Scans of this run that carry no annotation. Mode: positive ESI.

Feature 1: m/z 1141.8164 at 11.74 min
#M/Z;INTENSITY (%)
54.018;1
73.953;1
75.055;1
77.052;1
87.033;1
160.861;1
346.411;1
392.382;1
457.354;1
459.144;1
839.515;1
848.749;1
1141.809;100

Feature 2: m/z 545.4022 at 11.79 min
#M/Z;INTENSITY (%)
545.400;100

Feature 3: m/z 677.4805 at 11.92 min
#M/Z;INTENSITY (%)
461.151;1
677.478;100

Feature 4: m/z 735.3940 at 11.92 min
#M/Z;INTENSITY (%)
50.957;26
99.047;30
110.011;26
118.849;29
127.006;29
152.976;29
170.167;28
176.870;26
177.853;30
184.060;31
196.017;30
292.767;25
397.195;26
399.303;29
401.926;29
483.377;40
522.179;27
525.565;26
541.802;28
615.433;100
616.441;31
662.446;28
729.561;28

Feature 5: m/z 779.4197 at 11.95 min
#M/Z;INTENSITY (%)
50.979;1
115.901;1
116.917;1
124.110;1
169.994;1
191.129;1
206.071;1
266.979;1
295.867;1
359.719;1
403.093;1
405.298;1
461.439;1
500.017;1
501.333;1
529.745;1
582.556;1
659.460;3
660.465;1
779.416;100

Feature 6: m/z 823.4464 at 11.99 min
#M/Z;INTENSITY (%)
322.019;2
332.192;2
347.719;2
442.681;2
498.266;2
823.442;100

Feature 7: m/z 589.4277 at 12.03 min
#M/Z;INTENSITY (%)
588.414;13
589.426;100

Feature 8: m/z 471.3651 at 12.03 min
#M/Z;INTENSITY (%)
471.364;100

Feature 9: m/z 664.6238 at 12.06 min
#M/Z;INTENSITY (%)
309.277;90
310.281;5
311.293;100
312.296;5
664.618;5

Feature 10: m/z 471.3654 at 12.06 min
#M/Z;INTENSITY (%)
471.364;100

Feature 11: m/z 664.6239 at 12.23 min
#M/Z;INTENSITY (%)
309.277;90
311.293;100

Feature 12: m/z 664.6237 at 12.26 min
#M/Z;INTENSITY (%)
309.277;88
311.293;100
664.616;4

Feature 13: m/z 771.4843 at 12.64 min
#M/Z;INTENSITY (%)
566.285;37
567.293;100
771.487;15

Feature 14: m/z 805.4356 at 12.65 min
#M/Z;INTENSITY (%)
124.044;4
326.868;5
341.261;4
377.176;5
435.182;100
436.185;79
437.187;19
685.470;6

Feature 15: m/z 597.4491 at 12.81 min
#M/Z;INTENSITY (%)
339.249;8
340.252;2
341.265;32
342.268;8
597.447;100

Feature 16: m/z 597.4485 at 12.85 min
#M/Z;INTENSITY (%)
339.249;6
340.252;1
341.264;26
342.268;5
597.449;100

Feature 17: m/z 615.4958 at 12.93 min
#M/Z;INTENSITY (%)
317.244;5
321.238;100
322.242;17
615.502;61

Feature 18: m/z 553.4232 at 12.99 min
#M/Z;INTENSITY (%)
295.223;6
296.227;1
297.183;2
297.239;16
298.242;3
553.421;100

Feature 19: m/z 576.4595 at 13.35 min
#M/Z;INTENSITY (%)
52.900;1
57.084;1
66.052;1
75.943;1
77.889;1
93.093;1
128.994;1
129.083;1
137.852;1
138.890;1
155.080;1
179.850;1
221.229;1
222.044;1
233.904;1
295.223;3
297.238;15
334.233;20
335.236;9
348.249;24
349.253;15
362.263;2
381.798;1
438.906;1
576.461;100

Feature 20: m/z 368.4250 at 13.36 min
#M/Z;INTENSITY (%)
324.325;3
368.423;100

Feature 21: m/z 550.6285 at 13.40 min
#M/Z;INTENSITY (%)
549.446;15
549.608;2
550.626;100

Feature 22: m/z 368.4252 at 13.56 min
#M/Z;INTENSITY (%)
324.325;3
368.424;100

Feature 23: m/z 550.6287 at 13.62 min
#M/Z;INTENSITY (%)
266.284;1
268.262;1
284.294;1
308.294;1
326.304;2
534.522;1
550.626;100

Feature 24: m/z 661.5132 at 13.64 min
#M/Z;INTENSITY (%)
419.286;58
420.290;14
433.302;3
661.509;100

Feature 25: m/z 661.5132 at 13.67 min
#M/Z;INTENSITY (%)
419.286;53
420.289;11
433.301;3
661.507;100

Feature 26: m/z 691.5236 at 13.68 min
#M/Z;INTENSITY (%)
309.277;19
311.293;16
337.308;10
339.324;12
406.291;1
431.285;1
435.280;31
436.284;6
449.296;32
450.300;8
463.310;1
673.506;3
674.511;1
691.514;100

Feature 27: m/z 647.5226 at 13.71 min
#M/Z;INTENSITY (%)
351.249;36
352.252;11
353.266;1
362.268;2
647.521;100

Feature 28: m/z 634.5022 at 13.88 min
#M/Z;INTENSITY (%)
283.262;1
362.262;1
374.264;2
392.275;34
393.277;1
616.486;3
634.499;100

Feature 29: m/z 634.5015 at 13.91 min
#M/Z;INTENSITY (%)
339.247;1
362.265;1
374.263;2
378.259;1
392.275;35
393.279;8
616.479;3
617.490;1
634.500;100

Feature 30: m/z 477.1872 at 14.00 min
#M/Z;INTENSITY (%)
395.134;5
411.127;15
413.143;5
431.153;41
436.156;6
449.163;100
454.169;24
472.179;23
477.183;3

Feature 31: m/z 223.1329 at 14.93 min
#M/Z;INTENSITY (%)
93.069;8
95.085;13
107.085;17
109.064;14
109.100;13
117.054;100
121.064;16
121.101;17
131.085;19
135.080;19
135.116;18
145.064;9
145.101;29
147.116;10
149.059;17
149.095;56
149.132;16
163.058;12
163.075;45
163.111;58
163.148;24
165.090;9
167.070;10
173.095;12
177.090;12
177.126;21
177.163;10
181.085;14
181.122;12
191.068;12
191.106;68
191.142;10
195.102;11
205.084;16
205.121;44
205.158;31

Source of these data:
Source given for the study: environmental samples
Acquired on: LTQ Orbitrap Elite
Study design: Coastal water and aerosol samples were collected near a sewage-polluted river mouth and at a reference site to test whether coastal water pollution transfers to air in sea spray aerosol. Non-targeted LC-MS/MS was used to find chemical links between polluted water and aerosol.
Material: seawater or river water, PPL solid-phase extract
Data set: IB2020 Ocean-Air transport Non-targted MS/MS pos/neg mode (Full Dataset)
